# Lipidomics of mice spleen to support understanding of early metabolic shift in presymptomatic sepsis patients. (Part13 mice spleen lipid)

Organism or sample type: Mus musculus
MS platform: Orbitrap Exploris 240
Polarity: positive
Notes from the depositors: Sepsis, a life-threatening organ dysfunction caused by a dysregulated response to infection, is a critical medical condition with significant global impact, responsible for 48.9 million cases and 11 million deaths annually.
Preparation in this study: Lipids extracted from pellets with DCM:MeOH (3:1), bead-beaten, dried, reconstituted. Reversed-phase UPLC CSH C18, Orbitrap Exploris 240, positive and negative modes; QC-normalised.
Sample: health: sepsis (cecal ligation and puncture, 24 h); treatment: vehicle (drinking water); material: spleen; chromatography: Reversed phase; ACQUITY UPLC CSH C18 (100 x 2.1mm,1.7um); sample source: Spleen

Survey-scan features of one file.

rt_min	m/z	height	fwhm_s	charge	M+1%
5.75	812.523	1.6e6	6	1	46
5.75	832.294	5.0e5	5	1	70
5.75	806.495	4.1e5	6	1	53
5.75	687.261	3.9e5	5	1	65
5.75	203.086	3.7e5	13	-	-
5.75	822.147	3.6e5	5	1	79
5.75	840.575	3.0e5	5	1	47
5.76	714.214	1.6e6	6	1	64
5.76	202.078	1.6e6	15	1	13
5.76	762.507	6.1e5	6	1	53
5.76	728.231	4.3e5	5	1	74
5.77	802.163	7.2e5	5	1	63
5.77	801.161	6.8e5	5	-	-
5.77	878.251	5.3e5	5	1	77
5.77	857.129	3.9e5	6	1	82
5.78	864.232	1.7e6	5	1	85
5.78	671.156	2.7e5	8	-	-
5.80	805.558	3.0e5	7	-	-
5.82	669.156	4.3e5	10	1	62
5.84	877.160	5.0e5	5	1	80
5.84	914.544	3.2e5	8	1	81
5.84	910.218	3.2e5	6	1	89
5.85	954.244	1.7e6	7	1	76
5.85	933.127	1.1e6	7	1	85
5.85	917.149	6.8e5	7	-	-
5.85	918.146	6.8e5	5	1	89
5.86	788.269	5.1e5	7	1	72
5.88	689.559	1.3e6	7	1	47
5.88	355.070	7.5e5	7	1	30
5.88	647.144	7.0e5	5	1	58
5.88	519.139	3.6e5	7	1	50
5.88	640.232	3.6e5	8	-	-
5.89	810.528	1.6e6	11	1	57
5.89	445.120	1.5e6	6	1	42
5.89	668.263	7.2e5	5	1	59
5.89	641.232	3.1e5	5	1	53
5.89	525.047	3.1e5	7	3	86
5.89	732.577	2.6e5	5	1	42
5.90	878.575	8.5e5	6	1	41
5.90	832.293	3.6e5	7	-	-
5.90	833.296	3.2e5	5	1	63
5.92	368.389	4.0e5	5	1	26
5.94	792.553	5.2e5	7	1	44
5.94	517.902	4.3e5	7	2	83
5.94	928.591	3.0e5	5	1	59
5.95	760.512	1.2e6	7	1	45
5.97	804.226	1.0e6	6	-	-
5.97	783.110	9.7e5	5	1	61
5.97	805.227	8.6e5	5	1	69
5.97	818.240	7.5e5	7	1	75
5.97	767.135	3.7e5	6	1	66
5.97	746.153	3.6e5	7	-	-
5.98	790.212	3.5e6	6	1	72
5.98	747.152	2.9e5	7	1	56
5.99	672.241	7.2e5	7	1	38
5.99	745.154	4.3e5	7	-	-
6.00	670.242	1.5e6	8	-	-
6.00	698.274	4.4e5	5	1	60
6.00	692.523	3.2e5	7	1	44
6.00	577.126	3.0e5	5	-	-
6.03	972.164	4.9e5	7	1	91
6.03	1028.227	2.8e5	7	1	103
6.03	1000.195	2.8e5	6	1	71
6.07	730.245	8.8e5	5	1	64
6.08	856.584	1.2e6	10	1	70
6.08	669.154	2.7e5	3	-	-
6.09	687.185	3.4e6	5	1	47
6.09	595.136	3.2e6	5	1	54
6.09	723.143	1.6e6	4	1	73
6.09	746.260	3.5e5	9	-	-
6.09	563.074	2.8e5	3	-	-
6.12	828.552	1.1e6	5	-	-
6.13	867.265	2.0e6	6	-	-
6.13	835.229	1.2e6	8	-	-
6.14	429.089	2.1e6	6	-	-
6.14	446.120	1.3e6	8	-	-
6.15	857.202	3.0e6	6	1	57
6.15	852.388	2.7e6	6	-	-
6.15	836.228	1.4e6	5	-	-
6.15	297.083	1.2e6	5	-	-
6.15	212.810	1.1e6	7	-	-
6.15	227.451	8.7e5	6	-	-
6.16	852.111	2.5e6	8	1	58
6.16	212.566	2.2e6	7	-	-
6.16	308.026	2.0e6	4	-	-
6.16	912.200	1.6e6	7	-	-
6.16	212.816	1.5e6	7	-	-
6.16	212.559	1.3e6	6	-	-
6.16	213.059	1.2e6	7	-	-
6.18	371.101	3.5e6	7	-	-
6.18	285.010	2.3e6	6	-	-
6.18	445.120	2.3e6	7	-	-
6.18	866.266	2.2e6	8	-	-
6.18	213.065	1.4e6	7	-	-
6.18	227.022	1.3e6	6	-	-
6.18	415.036	8.7e5	8	-	-
6.19	268.978	3.5e6	6	-	-
6.19	225.043	2.3e6	6	-	-
6.19	281.051	1.5e6	6	-	-
6.19	901.261	1.2e6	6	-	-
6.19	902.264	1.1e6	8	-	-
6.20	223.064	1.4e6	7	-	-
6.21	832.584	1.8e6	9	-	-
6.21	463.131	8.0e5	9	-	-
6.25	564.251	2.2e6	6	1	46
6.25	610.189	8.3e5	5	-	-
6.25	503.108	4.2e5	6	-	-
6.26	654.247	5.5e5	4	-	-
6.27	582.473	1.6e6	6	1	43
6.27	609.189	1.0e6	5	-	-
6.27	376.295	4.2e5	5	-	-
6.27	655.247	4.0e5	5	-	-
6.28	519.139	1.7e6	5	1	46
6.28	751.583	7.2e5	6	-	-
6.28	389.397	3.0e5	62	-	-
6.29	790.566	3.2e5	7	1	44
6.30	707.169	2.2e6	7	1	64
6.30	563.074	1.3e6	5	1	48
6.30	579.106	1.2e6	5	1	50
6.30	655.195	3.7e5	5	-	-
6.30	769.141	3.7e5	5	-	-
6.32	758.276	1.2e6	7	1	59
6.32	475.003	5.1e5	5	1	50
6.32	819.278	2.9e5	8	-	-
6.32	780.230	2.8e5	29	-	-
6.33	727.233	3.3e5	6	-	-
6.33	810.601	3.0e5	8	-	-
6.34	728.232	7.4e5	7	-	-
6.34	729.231	5.8e5	7	-	-
6.34	716.230	5.4e5	7	1	65
6.34	748.258	4.2e5	7	-	-
6.35	819.172	2.0e6	6	1	74
6.35	681.472	7.1e5	6	1	55
6.35	801.161	5.7e5	6	1	75
6.35	729.122	5.6e5	5	1	53
6.35	739.526	4.7e5	5	-	-
6.35	890.575	4.3e5	6	1	48
6.36	864.228	2.4e6	7	-	-
6.36	726.530	2.2e6	6	1	61
6.36	913.198	2.1e6	6	1	84
6.36	865.229	2.1e6	7	1	84
6.36	941.229	9.1e5	7	-	-
6.36	804.551	8.9e5	8	1	55
6.36	943.226	4.1e5	8	-	-
6.36	954.242	3.1e5	7	1	90
6.37	912.197	2.3e6	6	-	-
6.37	740.548	1.0e6	5	1	46
6.37	968.260	8.4e5	7	1	84
6.37	841.154	6.8e5	6	1	74
6.37	857.129	6.1e5	6	1	78
6.37	628.193	4.6e5	4	1	60
6.38	768.553	2.2e6	7	1	52
6.38	986.216	6.6e5	12	-	-
6.38	988.215	5.9e5	12	1	60
6.38	786.528	5.0e5	10	1	37
6.38	879.242	4.5e5	6	-	-
6.39	940.229	9.7e5	7	-	-
6.39	942.228	7.0e5	7	-	-
6.39	810.528	3.7e5	12	-	-
6.39	728.537	2.9e5	6	-	-
6.41	450.431	9.5e5	7	1	32
6.41	987.216	6.4e5	12	-	-
6.41	1014.247	2.9e5	6	1	101
6.42	714.507	2.8e5	7	1	40
6.42	648.254	2.7e5	6	1	66
6.46	627.216	3.5e6	10	-	-
6.46	522.150	1.7e6	7	1	48
6.47	628.217	2.4e6	9	1	39
6.47	560.903	3.0e5	8	2	65
6.48	894.256	6.1e5	7	1	55
6.48	654.247	5.5e5	7	1	62
6.48	788.232	5.5e5	5	1	61
6.49	760.201	2.4e6	7	1	74
6.49	856.585	7.4e5	10	1	53
6.51	593.158	8.8e5	6	-	-
6.51	892.257	8.6e5	7	1	84
6.51	871.569	6.6e5	10	1	46
6.51	740.559	6.1e5	14	-	-
6.52	888.595	3.1e5	10	-	-
6.53	670.240	5.6e5	26	-	-
6.53	671.242	4.5e5	7	-	-
6.53	672.241	3.2e5	12	-	-
6.53	440.358	2.6e5	16	-	-
6.54	652.146	2.6e6	7	-	-
6.54	769.140	1.0e6	7	1	78
6.54	523.098	3.9e5	7	1	47
6.54	845.120	3.7e5	6	-	-
6.54	594.158	3.6e5	6	-	-
6.54	746.222	2.8e5	7	-	-
6.55	758.276	3.4e6	7	1	68
6.55	579.106	2.8e6	7	1	57
6.55	716.229	1.9e6	7	1	60
6.55	653.145	1.9e6	7	1	39
6.55	655.195	1.4e6	6	1	50
6.55	475.003	1.3e6	6	1	41
6.55	612.164	1.1e6	6	1	34
6.55	684.203	5.9e5	8	-	-
6.55	727.235	5.6e5	7	-	-
6.57	704.147	5.8e5	4	-	-
6.57	774.252	4.1e5	5	-	-
